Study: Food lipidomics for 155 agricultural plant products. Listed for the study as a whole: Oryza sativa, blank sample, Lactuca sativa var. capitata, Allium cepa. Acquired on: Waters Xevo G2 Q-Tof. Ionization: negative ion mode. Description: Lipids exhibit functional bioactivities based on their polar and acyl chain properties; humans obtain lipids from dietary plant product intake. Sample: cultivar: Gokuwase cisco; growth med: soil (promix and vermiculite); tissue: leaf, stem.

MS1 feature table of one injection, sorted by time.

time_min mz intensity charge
2.77 485.0649 2.6e2 -
2.78 858.4379 5.6e2 1
2.78 199.8057 4.3e2 -
2.78 187.8592 3.4e2 -
2.78 829.4723 2.1e2 -
2.78 1521.9687 1.8e2 -
2.78 162.8399 5.1e2 -
2.79 774.4740 1.6e2 -
2.79 857.5275 3.0e2 -
2.79 880.4338 2.2e2 -
2.79 855.4974 2.1e2 -
2.80 635.3932 2.8e2 -
2.80 255.8234 2.7e2 -
2.81 758.4755 1.8e2 -
2.82 763.4867 2.6e2 -
2.82 187.8663 1.8e2 -
2.82 105.0463 1.5e2 -
2.82 875.5493 1.6e2 -
2.83 690.4297 1.8e2 -
2.83 106.0415 2.4e2 -
2.83 322.7203 1.8e2 -
2.83 180.9253 1.7e2 -
2.84 831.5195 3.2e2 -
2.84 693.4564 2.6e2 -
2.84 787.4963 3.3e2 -
2.84 745.4619 1.5e2 -
2.85 786.4972 3.6e2 -
2.85 635.3884 1.8e2 -
2.85 141.8661 1.5e2 -
2.85 221.8403 3.2e2 -
2.85 320.7164 2.1e2 -
2.86 669.4475 1.5e2 -
2.87 257.8188 2.8e2 -
2.87 746.4861 1.5e2 -
2.87 763.2697 1.6e2 -
2.87 944.5990 3.1e2 -
2.87 776.4844 1.6e2 -
2.88 745.4717 3.0e2 -
2.88 693.4442 2.8e2 -
2.88 760.2500 2.5e2 1
2.89 695.4634 4.2e2 -
2.89 746.4585 1.9e2 -
2.89 944.5823 3.0e2 1
2.89 1049.5447 2.8e2 -
2.89 605.4081 2.7e2 -
2.89 955.5219 1.8e2 -
2.89 849.4929 1.6e2 -
2.90 162.8372 6.1e2 -
2.90 729.4516 2.2e2 -
2.90 142.8833 1.9e2 -
2.90 831.4972 5.2e2 -
2.90 221.8461 3.9e2 -
2.90 696.4729 1.7e2 -
2.91 671.4771 4.4e2 -
2.91 127.0509 2.3e2 -
2.91 1015.5737 1.5e2 -
2.92 831.4822 4.1e2 -
2.92 864.5757 2.5e2 -
2.92 954.5061 2.1e2 -
2.92 322.7095 1.8e2 -
2.92 858.5488 4.8e2 -
2.92 832.5128 3.6e2 -
2.92 693.4497 3.4e2 -
2.92 691.4248 2.0e2 -
2.92 838.5322 2.6e2 -
2.93 341.2673 6.4e2 -
2.93 887.4833 5.4e2 -
2.93 998.5793 4.0e2 -
2.93 776.5039 2.6e2 -
2.93 810.4567 2.2e2 -
2.94 873.5494 2.4e2 -
2.94 807.5268 3.2e2 -
2.94 645.4029 2.0e2 -
2.94 760.4910 1.5e2 -
2.94 919.5061 2.7e2 1
2.94 527.2906 2.2e2 -
2.94 866.5450 1.9e2 -
2.95 823.4852 4.9e2 -
2.95 844.4871 2.9e2 -
2.95 759.4724 2.4e2 -
2.95 845.5040 1.9e2 -
2.95 842.4934 5.9e2 -
2.95 199.8032 5.7e2 -
2.95 865.5304 4.9e2 -
2.95 889.5332 3.3e2 -
2.95 870.5293 2.1e2 -
2.96 903.4762 6.7e2 -
2.96 788.4982 6.4e2 -
2.96 828.4899 3.8e2 -
2.96 874.5330 2.4e2 -
2.96 857.5465 3.6e2 -
2.96 513.3095 3.1e2 -
2.96 201.7982 2.7e2 -
2.96 148.0524 2.5e2 -
2.97 830.5325 3.8e2 -
2.97 847.5147 2.5e2 -
2.97 859.5526 4.1e2 -
2.97 605.4084 3.4e2 -
2.97 824.4991 3.0e2 -
2.97 919.4717 1.5e2 -
2.97 837.5315 6.4e2 -
2.98 888.5654 1.9e2 -
2.98 757.4611 4.6e2 -
2.98 221.8369 3.2e2 -
2.98 137.0065 2.3e2 -
2.98 342.2791 2.2e2 -
2.98 645.4037 1.6e2 -
2.99 671.4626 3.3e2 -
2.99 997.5670 3.0e2 -
2.99 888.4638 2.5e2 -
2.99 830.5463 2.1e2 -
2.99 856.5299 4.3e2 -
3.00 162.8434 3.9e2 -
3.00 695.4650 3.8e2 1
3.00 142.8821 3.3e2 -
3.00 160.8412 2.9e2 -
3.00 759.4772 2.4e2 -
3.00 841.5682 2.1e2 -
3.00 255.8231 3.7e2 -
3.00 763.2548 2.1e2 -
3.00 174.9578 1.5e2 -
3.00 144.8807 4.6e2 -
3.00 788.5108 1.6e2 -
3.01 671.4699 4.1e2 -
3.01 823.5032 3.2e2 -
3.01 834.5217 3.8e2 -
3.01 757.4739 3.0e2 -
3.01 857.5268 2.8e2 -
3.01 695.4734 2.0e2 -
3.02 187.8557 2.3e2 -
3.02 162.8395 2.9e2 -
3.02 617.4099 3.0e2 -
3.03 833.5186 4.2e2 -
3.03 136.0512 2.6e2 -
3.03 148.0506 2.5e2 -
3.03 728.4514 2.2e2 -
3.03 143.8667 2.0e2 -
3.03 929.5942 2.0e2 -
3.03 833.5074 4.4e2 -
3.03 884.5733 4.0e2 -
3.03 829.5268 3.7e2 -
3.03 670.4422 2.2e2 -
3.03 830.5177 1.8e2 -
3.04 761.5011 2.1e2 -
3.04 975.6069 2.4e2 -
3.04 930.6010 2.1e2 -
3.04 937.5807 1.6e2 -
3.05 221.8455 2.7e2 -
3.05 320.7170 1.7e2 -
3.05 813.5382 2.8e2 -
3.05 645.4231 2.2e2 -
3.05 998.5701 2.0e2 -
3.05 672.4671 2.0e2 -
3.05 936.5941 2.4e2 -
3.05 866.5963 2.4e2 -
3.05 635.3865 2.1e2 -
3.06 695.4742 2.4e2 -
3.06 835.4620 4.4e2 -
3.06 695.4560 3.8e2 -
3.06 866.6097 2.7e2 -
3.06 963.6037 2.3e2 -
3.06 871.5407 2.2e2 -
3.06 142.8814 2.0e2 -
3.06 106.0394 1.8e2 -
3.06 926.5374 1.5e2 -
3.09 693.4410 4.0e2 -
3.09 162.8377 3.5e2 -
3.09 123.0549 2.4e2 -
3.09 927.5214 1.9e2 -
3.09 806.5337 1.9e2 -
3.09 663.4413 2.6e2 -
3.09 759.4764 2.2e2 -
3.09 110.0382 1.7e2 -
3.10 669.4603 3.4e2 -
3.10 221.8408 2.8e2 -
3.10 770.4715 2.8e2 -
3.10 845.5041 2.3e2 -
3.10 160.8429 1.8e2 -
3.10 958.5177 1.5e2 -
3.10 913.5974 1.5e2 -
3.11 928.6006 2.0e2 -
3.11 844.5322 2.3e2 -
3.11 164.8329 2.0e2 -
3.11 999.5769 1.7e2 -
3.12 825.4862 5.3e2 -
3.12 838.5201 5.0e2 -
3.12 852.5092 3.4e2 -
3.12 833.5274 2.8e2 -
3.12 257.8220 2.1e2 -
3.12 816.5408 6.7e2 -
3.12 671.4616 3.4e2 -
3.12 226.8966 1.7e2 -
3.12 199.8051 5.5e2 -
3.12 788.5065 3.4e2 -
3.12 854.5474 3.2e2 -
3.12 887.4833 2.1e2 -
3.13 735.4765 5.9e2 -
3.13 839.5434 4.3e2 -
3.13 636.4130 2.1e2 -
3.13 669.4457 2.0e2 -
3.13 840.5254 3.2e2 -
3.13 180.9286 2.6e2 -
3.13 807.5267 2.3e2 -
3.13 790.5278 2.1e2 -
3.14 827.4960 4.5e2 -
3.14 856.5528 2.4e2 -
3.14 693.4419 1.6e2 -
3.14 219.8458 6.0e2 -
3.14 757.4497 2.0e2 -
3.14 829.5038 2.0e2 -
3.14 324.7112 1.5e2 -
3.15 160.8434 3.6e2 -
3.16 822.5345 5.7e2 -
3.16 695.4626 2.6e2 -
3.17 824.5279 5.3e2 -
3.17 759.4873 1.5e2 -
3.18 816.5561 3.5e2 -
3.18 1000.3251 2.2e2 -
3.19 963.3530 3.7e2 1
3.19 322.7110 2.6e2 -
3.19 799.4773 2.6e2 -
3.22 811.5197 3.6e2 -
3.22 981.3524 3.3e2 -
3.22 789.4788 3.2e2 -
3.23 906.4570 1.9e2 -
3.24 905.4696 3.8e2 -
3.24 221.8450 2.8e2 -
3.24 123.0589 1.6e2 -
3.24 926.3050 1.6e2 -
3.25 764.4670 4.5e2 -
3.25 796.5247 2.0e2 -
3.27 922.5956 2.6e2 -
3.27 144.8793 2.3e2 -
3.29 861.5851 2.9e2 -
3.30 979.5640 2.0e2 -
3.34 180.8399 6.7e2 -
3.34 1144.6241 6.2e2 -
3.34 195.8141 6.1e2 -
3.34 912.6027 4.2e2 -
3.34 899.3327 3.4e2 -
3.34 787.5093 2.9e2 -
3.34 928.5968 2.8e2 -
3.35 142.8864 2.0e2 -
3.36 788.5136 3.6e2 -
3.36 969.5692 3.3e2 -
3.37 844.5191 3.4e2 -
3.37 907.4830 2.9e2 1
3.37 957.5225 2.3e2 -
3.37 921.5651 2.0e2 -
3.38 320.7144 3.2e2 -
3.40 638.4240 6.3e2 -
3.40 980.5690 2.6e2 -
3.41 134.8658 1.8e2 -
3.42 635.4546 5.6e2 -
3.42 829.4989 2.6e2 -
3.44 197.8081 3.9e2 -
3.44 727.4497 2.0e2 -
3.45 695.4580 2.6e2 -
3.46 712.4883 4.6e2 -
3.46 669.4635 1.5e2 -
3.48 800.5453 6.8e2 -
3.48 768.4930 6.0e2 -
3.48 801.5382 3.5e2 -
3.50 972.5681 3.9e2 -
3.50 1011.5830 2.0e2 -
3.50 142.8849 1.7e2 -
3.57 320.7193 5.3e2 -
3.57 1007.6090 4.0e2 -
3.60 887.3592 4.4e2 -
3.63 769.4981 6.0e2 -
3.63 857.5055 4.2e2 -
3.65 1587.9789 2.6e2 -
3.68 109.0406 6.1e2 -
3.68 695.4714 3.3e2 -
3.72 1465.0084 2.5e2 -
3.85 1459.0121 4.6e2 -
3.85 144.8808 2.1e2 -
3.89 999.6300 3.8e2 -
3.92 109.0431 3.1e2 -
3.95 1582.1047 4.5e2 -
3.98 279.2384 3.4e2 -
4.02 809.5469 4.6e2 -
4.02 768.5433 3.9e2 -
4.06 570.5078 4.8e2 -
4.06 848.5441 4.7e2 -
4.06 767.5466 2.9e2 -
4.09 109.0403 5.0e2 -
4.11 788.5215 5.8e2 1
4.11 764.5221 5.3e2 -
4.11 852.5850 4.6e2 -
4.11 180.8430 4.5e2 -
4.11 322.7176 2.0e2 -
4.11 106.0408 1.6e2 -
4.13 737.5115 4.8e2 -
4.13 710.4740 1.6e2 -
4.15 947.5860 2.4e2 -
4.15 807.5342 2.0e2 -
4.15 854.5672 1.7e2 -
4.17 1464.0549 3.5e2 -
4.21 1581.1127 6.0e2 -
4.21 990.6134 1.6e2 -
4.26 1498.0634 6.6e2 1
4.26 1519.0778 3.5e2 -
4.26 862.5693 2.7e2 -
4.29 815.5771 2.8e2 -
4.31 981.6139 5.3e2 -
4.31 831.5862 4.8e2 -
4.31 880.5334 3.6e2 -
4.31 672.5290 3.0e2 -
4.31 919.5710 1.6e2 -
4.34 1586.1425 4.8e2 -
4.34 758.4975 4.4e2 -
4.34 833.5255 3.3e2 -
4.34 1035.6410 2.8e2 -
4.34 1525.1108 2.6e2 -
4.35 819.5537 6.0e2 -
4.35 811.5598 5.1e2 -
4.35 590.4939 2.7e2 -
4.35 142.8838 2.2e2 -
4.35 1561.1432 1.8e2 -
4.37 591.4928 2.9e2 -
4.37 924.5399 2.6e2 -
4.37 144.8841 2.6e2 -
4.37 1584.1293 2.2e2 -
4.38 813.5670 5.3e2 -
4.38 778.5678 4.5e2 -
4.38 783.5373 3.9e2 -
4.38 1522.0916 2.7e2 -
4.38 795.5547 2.1e2 -
4.39 837.5692 5.9e2 -
4.39 1559.1135 2.7e2 -
4.39 1064.6455 1.5e2 -
4.39 855.6008 6.2e2 -
4.40 923.5042 1.7e2 -
4.42 939.5108 6.7e2 -
4.42 932.4848 3.7e2 -
4.42 981.5147 3.0e2 -
4.42 979.5967 2.9e2 -
4.42 982.5313 2.7e2 -
4.42 994.5310 1.9e2 -
4.44 1595.0044 3.0e2 -
4.44 933.4692 2.2e2 -
4.44 320.7156 1.6e2 -
4.46 1093.3908 3.5e2 -
4.48 1094.3830 4.3e2 -
4.48 1045.5255 2.8e2 -
4.48 1087.3685 2.5e2 -
4.48 219.8498 2.1e2 -
4.50 199.8077 5.4e2 -
4.50 714.5083 3.7e2 -
4.50 1046.5516 3.0e2 -
4.52 1059.5651 6.7e2 1
4.52 1038.5391 3.2e2 -
4.52 1010.5226 3.0e2 -
4.52 1069.5430 2.1e2 -
4.53 197.8071 5.1e2 -
4.53 1018.5311 3.7e2 -
4.53 1021.5088 3.2e2 -
4.53 1049.5818 2.7e2 -
4.55 739.5241 6.8e2 -
4.55 745.4928 2.5e2 -
4.56 854.6008 3.5e2 1
4.56 1026.5539 1.5e2 -
4.58 962.5656 5.4e2 1
4.58 827.5803 5.2e2 -
4.58 846.6277 4.0e2 -
4.58 1050.5606 3.0e2 -
4.58 717.5310 2.3e2 -
4.58 931.6663 2.0e2 -
4.59 961.5712 4.6e2 -
4.59 671.4623 3.3e2 -
4.59 584.5246 2.7e2 -
4.59 844.5892 2.0e2 -
4.59 1028.5207 2.6e2 -
4.60 843.5986 2.7e2 -
4.60 869.6104 2.5e2 -
4.60 833.6043 2.3e2 -
4.60 747.5310 1.8e2 -
4.61 1530.1232 2.7e2 -
4.61 813.5605 2.4e2 -
4.61 856.5359 2.2e2 -
4.62 695.4631 4.3e2 -
4.62 800.5481 4.0e2 -
4.62 123.0566 1.8e2 -
4.63 848.5847 2.5e2 -
4.63 738.5038 1.8e2 -
4.64 820.5633 6.6e2 -
4.64 822.5433 5.8e2 -
4.64 770.5704 5.7e2 -
4.64 714.5151 4.0e2 -
4.64 872.5505 2.6e2 -
4.64 922.6514 1.6e2 -
4.65 933.4973 4.3e2 -
4.66 858.6243 6.7e2 1
4.66 882.5493 5.5e2 -
4.66 815.5684 5.0e2 -
4.66 794.5349 4.8e2 -
4.66 793.5442 3.9e2 -
4.66 935.5015 3.6e2 -
4.66 848.5758 3.4e2 -
